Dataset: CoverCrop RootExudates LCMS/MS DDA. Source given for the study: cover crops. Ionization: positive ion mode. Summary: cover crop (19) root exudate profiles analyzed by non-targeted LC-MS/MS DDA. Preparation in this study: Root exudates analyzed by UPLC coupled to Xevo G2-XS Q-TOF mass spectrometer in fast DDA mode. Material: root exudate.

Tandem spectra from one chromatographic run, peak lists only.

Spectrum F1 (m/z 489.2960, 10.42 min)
peaks = [(151.0432, 550), (162.0986, 367), (220.1792, 571), (260.0975, 408), (261.9430, 449), (307.1241, 449), (317.1938, 367), (361.2066, 530), (365.1449, 387), (366.1700, 469), (373.0653, 428), (373.1270, 510), (407.1337, 367), (407.9990, 571), (408.3580, 428), (409.1190, 387), (410.2242, 632), (428.3650, 489), (442.2642, 449), (444.3163, 367), (449.2722, 999), (454.1974, 714), (454.2560, 367), (454.3358, 387), (471.3312, 449)]

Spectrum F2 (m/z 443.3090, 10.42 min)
peaks = [(168.9824, 739), (172.9762, 360), (179.0107, 540), (210.1128, 380), (224.0847, 419), (233.1187, 859), (244.1095, 360), (254.9544, 419), (258.1947, 520), (259.0761, 380), (276.0565, 819), (292.1785, 360), (311.1144, 999), (331.1582, 520), (340.3293, 380), (347.1331, 460), (351.2692, 400), (366.2104, 360), (372.2946, 440), (397.2776, 679), (399.2745, 419)]

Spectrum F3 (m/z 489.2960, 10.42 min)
peaks = [(100.1096, 381), (104.9895, 436), (107.0870, 327), (140.0781, 363), (199.1471, 490), (203.0699, 345), (233.1078, 327), (287.0736, 399), (291.1671, 509), (301.2172, 436), (321.0805, 363), (326.0759, 327), (331.0443, 345), (338.0294, 490), (343.1032, 672), (365.0915, 327), (366.1530, 327), (368.0730, 509), (370.9826, 999), (390.3136, 926), (395.7164, 454), (407.1557, 418), (427.3907, 345), (449.1280, 817), (449.2448, 399), (449.2644, 363), (467.6873, 472), (471.2901, 345)]

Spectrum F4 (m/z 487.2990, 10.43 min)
peaks = [(129.0719, 264), (173.0982, 294), (177.1241, 279), (244.0665, 367), (281.2110, 397), (305.1249, 294), (316.8316, 294), (333.2362, 558), (334.1076, 441), (340.1211, 352), (358.2182, 573), (369.9631, 264), (371.1629, 382), (385.2754, 352), (389.6718, 352), (392.2306, 279), (430.3294, 411), (447.1442, 264), (467.2580, 999), (469.2535, 411), (469.3545, 294)]

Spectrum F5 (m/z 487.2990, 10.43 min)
peaks = [(150.0892, 466), (199.0653, 733), (210.1735, 844), (217.1074, 555), (237.0346, 822), (281.0974, 444), (305.2114, 822), (346.7430, 400), (357.1556, 555), (359.1615, 488), (365.1516, 999), (365.1696, 400), (395.3000, 422), (416.3167, 400), (423.3021, 466), (429.1844, 444), (441.3656, 955), (446.2517, 422), (450.4875, 466), (456.0544, 400)]

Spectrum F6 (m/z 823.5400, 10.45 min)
peaks = [(99.0758, 46), (212.1010, 73), (227.9569, 104), (309.2090, 53), (379.2216, 48), (381.7192, 44), (405.1996, 51), (417.3287, 46), (421.3074, 44), (457.2228, 56), (490.0382, 53), (599.1799, 46), (622.7762, 48), (625.2958, 51), (677.9235, 56), (688.9810, 46), (719.3955, 53), (726.2549, 87), (743.2260, 63), (755.4357, 85), (757.8743, 56), (762.7128, 44), (763.8540, 80), (778.0796, 58), (793.3992, 78), (808.5436, 56), (823.5403, 999)]

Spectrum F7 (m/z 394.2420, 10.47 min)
peaks = [(126.9683, 289), (137.0728, 167), (149.0248, 307), (153.1650, 289), (155.0176, 175), (165.0931, 201), (169.0945, 184), (181.0979, 193), (190.1616, 175), (192.0709, 167), (197.1389, 500), (224.1105, 263), (239.1843, 911), (240.1751, 210), (249.1154, 272), (249.1454, 201), (260.0551, 210), (264.2217, 359), (266.1831, 175), (269.1762, 184), (312.1906, 999), (312.2276, 175), (313.0854, 175), (313.2247, 184), (323.1555, 237), (353.1908, 201), (354.1502, 184), (366.2760, 394)]

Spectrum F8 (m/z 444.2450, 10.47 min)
peaks = [(80.9493, 308), (81.0690, 254), (150.1045, 361), (189.0924, 268), (199.1509, 241), (253.1491, 268), (255.9800, 388), (257.2264, 736), (276.1063, 535), (316.8150, 241), (317.1907, 522), (327.9614, 308), (331.1917, 281), (337.1485, 241), (361.3077, 361), (362.8379, 281), (362.8494, 999), (363.0389, 268), (403.2126, 656), (404.2510, 268), (404.2708, 254), (409.2168, 241), (409.3549, 495), (412.4335, 281), (444.2396, 818)]

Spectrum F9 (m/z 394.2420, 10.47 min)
peaks = [(62.9807, 114), (133.0993, 105), (140.9649, 128), (141.0869, 96), (170.9990, 114), (197.1262, 101), (197.1424, 461), (210.1266, 105), (225.0858, 101), (237.1316, 110), (239.1773, 361), (239.1880, 133), (240.1854, 218), (241.1987, 283), (284.2112, 261), (286.2120, 128), (293.0938, 110), (293.1264, 110), (304.2300, 279), (312.0509, 128), (312.2016, 999), (319.2202, 256), (353.1696, 282), (353.1895, 125), (354.2875, 105), (358.3241, 114), (376.2743, 251), (394.2469, 251)]

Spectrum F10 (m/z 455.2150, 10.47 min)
peaks = [(128.0056, 232), (134.9696, 244), (138.0634, 999), (138.0691, 487), (198.0457, 244), (227.0468, 256), (239.1165, 220), (247.1718, 329), (261.1468, 293), (265.2844, 281), (273.2308, 256), (283.2550, 220), (317.1780, 390), (333.0743, 293), (337.1559, 220), (353.2160, 268), (371.1590, 256), (374.1949, 329), (387.1986, 244), (409.0774, 232), (414.2949, 427), (415.1319, 220), (415.2750, 403), (419.2388, 317), (435.2040, 403)]

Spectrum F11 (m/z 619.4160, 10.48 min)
peaks = [(101.0583, 32), (129.0709, 39), (149.1380, 64), (175.0991, 45), (194.1156, 45), (239.2400, 41), (289.1448, 34), (321.2159, 34), (333.1954, 34), (339.2159, 39), (341.2702, 77), (373.2141, 41), (403.7019, 37), (419.3263, 37), (422.3215, 39), (431.1481, 36), (482.2862, 45), (498.8817, 32), (504.2259, 37), (538.0302, 46), (585.8541, 39), (602.3590, 43), (619.4169, 999)]

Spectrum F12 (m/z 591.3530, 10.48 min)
peaks = [(129.0942, 182), (184.0760, 165), (219.1138, 463), (231.0952, 174), (239.1312, 149), (269.0873, 348), (274.1345, 174), (303.2038, 290), (307.2654, 174), (380.8649, 199), (418.9687, 157), (425.3123, 215), (457.3491, 165), (469.3633, 165), (481.3281, 182), (509.7624, 165), (511.3709, 381), (513.8174, 447), (524.3445, 215), (536.9688, 248), (537.8439, 480), (551.2565, 174), (551.3281, 331), (551.4135, 174), (551.4925, 165), (554.2645, 157), (575.0481, 165), (591.3552, 999)]

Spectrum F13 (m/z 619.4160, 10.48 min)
peaks = [(166.0593, 47), (180.1115, 59), (219.1596, 37), (240.0835, 41), (273.1451, 37), (275.1524, 41), (302.2238, 47), (330.1963, 45), (331.2177, 43), (341.2657, 53), (342.2681, 39), (367.1821, 59), (386.1798, 41), (400.1866, 43), (406.1955, 37), (415.2256, 41), (418.2188, 57), (437.3383, 96), (449.3235, 41), (477.7020, 49), (538.4631, 41), (553.1432, 68), (558.7338, 43), (578.8161, 41), (579.3410, 51), (584.3497, 57), (603.2230, 47), (619.4142, 999)]

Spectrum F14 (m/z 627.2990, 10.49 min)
peaks = [(89.0627, 644), (101.1001, 466), (103.0712, 444), (133.0824, 488), (164.9297, 444), (204.9577, 444), (210.0949, 422), (221.1404, 999), (241.2172, 444), (241.8021, 488), (301.1454, 400), (397.3067, 533), (398.2391, 488), (405.2319, 444), (418.1660, 622), (457.3026, 533), (459.1500, 422), (463.2428, 444), (471.7017, 511), (497.1428, 599), (522.8172, 422), (522.8641, 422), (524.2285, 444), (527.3975, 599), (569.3899, 466), (573.4481, 799), (578.7710, 577), (585.3332, 422)]

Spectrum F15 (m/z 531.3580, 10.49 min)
peaks = [(108.0521, 474), (109.1035, 779), (148.0640, 356), (159.9462, 356), (192.8435, 339), (219.1606, 457), (255.0887, 406), (259.1146, 305), (304.9637, 457), (314.9326, 389), (318.8205, 406), (332.1618, 322), (343.2141, 474), (346.9749, 999), (356.7739, 948), (411.2965, 339), (411.3080, 313), (411.3263, 356), (442.7435, 389), (447.2688, 457), (450.7972, 389), (468.2877, 339), (490.2955, 356), (491.3127, 456), (491.3279, 662), (493.7278, 339), (505.3907, 576), (506.3471, 525)]

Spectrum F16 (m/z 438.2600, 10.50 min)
peaks = [(113.0962, 514), (133.0867, 272), (137.1331, 409), (189.1711, 424), (195.1719, 333), (201.0051, 318), (201.1696, 439), (203.1768, 272), (209.1302, 272), (220.1035, 272), (227.1728, 303), (243.2058, 348), (245.1676, 272), (245.2056, 454), (251.2155, 318), (256.9038, 303), (291.2332, 378), (300.7967, 802), (301.1064, 318), (306.1517, 303), (329.1186, 288), (357.1533, 999), (364.2172, 378), (373.2067, 651), (374.2805, 469), (379.2864, 378), (399.2202, 575), (438.2561, 429)]

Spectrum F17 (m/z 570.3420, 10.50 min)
peaks = [(89.0557, 316), (133.0832, 351), (147.0996, 333), (149.1338, 999), (207.8858, 509), (223.1504, 473), (239.1476, 351), (241.0450, 333), (244.9861, 316), (267.1081, 316), (286.1464, 386), (293.1522, 386), (300.2644, 333), (333.2962, 333), (346.2391, 526), (371.2245, 771), (371.2397, 351), (398.1754, 368), (408.1265, 333), (435.1725, 351), (484.7947, 473), (488.2852, 807), (525.1777, 368), (529.3495, 368), (531.2513, 316), (554.4268, 316)]

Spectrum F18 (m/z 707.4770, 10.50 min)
peaks = [(103.0727, 657), (156.1103, 714), (186.1227, 571), (261.0823, 599), (344.2264, 942), (475.2823, 599), (489.1831, 771), (509.1421, 571), (520.0621, 514), (536.8478, 599), (549.2134, 542), (560.2631, 771), (587.3989, 571), (621.9505, 628), (649.4481, 999), (650.4477, 514), (662.3889, 514), (662.4155, 856), (665.2546, 742), (668.2656, 628), (690.2819, 685)]

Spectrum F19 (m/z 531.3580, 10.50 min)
peaks = [(117.9585, 518), (179.1128, 500), (193.0043, 462), (213.1779, 370), (225.1339, 592), (227.9778, 370), (256.8082, 370), (281.9572, 351), (285.0370, 370), (315.2068, 370), (332.2517, 444), (334.1671, 444), (357.0944, 370), (363.2393, 500), (365.2503, 555), (386.3466, 481), (411.3197, 999), (411.3425, 370), (415.0306, 647), (431.2230, 370), (443.3391, 425), (444.2666, 462), (450.2569, 481), (468.3124, 370), (473.3041, 370), (489.5037, 703), (491.2937, 574), (509.9835, 500)]

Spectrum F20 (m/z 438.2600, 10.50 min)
peaks = [(85.1038, 261), (89.0657, 999), (109.1010, 406), (111.8821, 348), (125.0922, 290), (147.1143, 406), (167.1425, 391), (184.8907, 261), (187.1505, 348), (201.0650, 261), (229.0809, 261), (233.1910, 319), (233.9233, 348), (239.1508, 406), (249.1626, 261), (256.1060, 463), (273.1856, 261), (278.1634, 290), (297.2101, 449), (313.1631, 275), (319.2121, 333), (327.2863, 261), (337.0483, 391), (357.1431, 333), (357.1882, 261), (371.1659, 739), (396.4069, 275), (398.2912, 666)]

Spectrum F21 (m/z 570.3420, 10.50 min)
peaks = [(89.0597, 308), (109.0763, 275), (133.0741, 198), (133.0886, 999), (151.1047, 296), (156.8930, 231), (191.0872, 231), (206.2093, 198), (218.0867, 263), (219.1999, 198), (239.1425, 241), (277.0623, 209), (305.2315, 241), (325.2191, 198), (328.1673, 241), (330.1967, 253), (376.0133, 461), (419.3578, 329), (421.1896, 340), (475.7962, 340), (489.1579, 373), (500.2365, 209), (508.3170, 253), (528.7122, 220), (529.2474, 198), (530.7332, 351), (552.3220, 736), (553.3192, 198)]

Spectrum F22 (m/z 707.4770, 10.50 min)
peaks = [(267.0559, 240), (285.0811, 200), (337.1170, 190), (349.2007, 180), (387.1292, 290), (444.9172, 260), (476.7264, 200), (480.9252, 180), (497.1479, 190), (541.6766, 180), (581.2162, 280), (615.0208, 330), (622.1114, 300), (630.1951, 260), (650.4410, 220), (650.4600, 190), (653.9590, 180), (654.7963, 999), (666.0069, 200), (666.2348, 190), (700.2689, 210)]

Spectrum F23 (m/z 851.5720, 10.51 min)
peaks = [(121.9620, 53), (213.1556, 14), (307.2589, 24), (322.1371, 15), (376.3180, 14), (377.3320, 14), (419.2248, 23), (450.0458, 24), (489.2328, 16), (579.7741, 14), (598.3127, 29), (616.1933, 14), (748.4030, 30), (759.0314, 14), (769.9285, 14), (770.9358, 38), (810.3456, 15), (819.7079, 16), (830.0882, 27), (851.5661, 999)]

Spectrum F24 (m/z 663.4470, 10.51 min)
peaks = [(118.9657, 81), (144.0752, 103), (151.1119, 77), (184.1315, 74), (255.2286, 107), (279.0548, 77), (293.2256, 100), (301.0858, 88), (317.8172, 100), (322.1453, 81), (365.2726, 129), (369.2136, 88), (391.2289, 85), (397.2245, 111), (402.2001, 81), (421.2782, 129), (423.1595, 74), (440.0314, 85), (458.0532, 77), (517.2833, 155), (525.9616, 103), (542.3366, 74), (596.3419, 77), (607.2401, 125), (617.5385, 74), (645.1920, 151), (646.4648, 159), (663.4448, 999)]

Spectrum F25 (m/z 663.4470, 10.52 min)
peaks = [(123.0396, 42), (139.0690, 32), (219.0546, 32), (229.0820, 33), (365.1799, 35), (368.0732, 39), (369.0780, 37), (388.7121, 35), (397.2668, 33), (421.3911, 128), (436.1568, 32), (439.2163, 65), (465.1928, 49), (486.2289, 54), (490.8645, 35), (496.9368, 32), (503.8247, 37), (515.7441, 35), (525.1815, 49), (540.9545, 33), (592.6993, 35), (626.3297, 37), (644.8362, 63), (646.2637, 42), (647.1756, 35), (647.3746, 33), (663.4565, 999)]

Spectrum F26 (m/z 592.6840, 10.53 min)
peaks = [(105.0333, 450), (191.1300, 500), (225.1853, 574), (240.1323, 550), (259.0113, 450), (259.0975, 500), (259.1673, 450), (269.0957, 450), (275.1404, 525), (276.1565, 874), (287.1842, 799), (371.2442, 450), (377.2333, 650), (385.1779, 450), (404.2215, 650), (419.3170, 999), (421.3488, 500), (441.7505, 749), (547.1290, 500), (552.6331, 450), (553.3115, 974), (576.3275, 450), (576.5117, 624)]

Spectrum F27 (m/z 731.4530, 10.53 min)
peaks = [(99.0833, 50), (133.0851, 44), (177.1164, 59), (220.1066, 50), (264.1519, 44), (265.1602, 53), (459.1617, 40), (474.1335, 48), (484.2737, 46), (530.1123, 46), (532.3220, 44), (595.0844, 48), (648.9783, 88), (660.3262, 40), (665.4695, 42), (673.1273, 53), (687.9631, 55), (731.4615, 999)]

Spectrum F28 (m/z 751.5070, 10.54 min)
peaks = [(133.0837, 467), (225.1237, 425), (263.1475, 425), (362.1237, 382), (367.9350, 382), (444.1271, 425), (525.1791, 382), (544.4044, 425), (561.2855, 467), (561.6691, 467), (582.0919, 382), (586.0950, 999), (638.3699, 659), (641.2203, 425), (668.2049, 702), (694.4584, 467), (711.3275, 467), (713.4876, 425), (730.3878, 382), (733.4084, 850), (734.1585, 489), (734.3144, 787), (738.8412, 489)]

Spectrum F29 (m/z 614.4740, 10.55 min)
peaks = [(89.0628, 615), (99.1178, 346), (113.1379, 422), (127.1436, 365), (133.0847, 519), (133.0917, 999), (140.0655, 595), (149.0578, 384), (177.1159, 365), (221.1431, 883), (281.1915, 365), (317.7194, 787), (340.2298, 442), (395.7294, 653), (444.7935, 519), (453.0443, 403), (460.0770, 346), (469.2346, 480), (493.1214, 500), (498.2055, 346), (506.0699, 365), (509.3122, 346), (510.2689, 480), (515.1061, 480), (525.7763, 346), (532.8581, 595), (585.3601, 461)]

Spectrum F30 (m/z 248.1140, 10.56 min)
peaks = [(121.0627, 196), (122.9727, 133), (125.0932, 182), (127.0560, 140), (128.0670, 999), (129.0712, 649), (129.0815, 112), (130.0748, 168), (140.0503, 258), (143.0891, 426), (148.0902, 307), (151.9928, 217), (156.0834, 265), (169.0883, 147), (170.0925, 517), (170.1025, 433), (190.9969, 168), (192.0973, 147), (198.1234, 133), (233.0848, 140)]
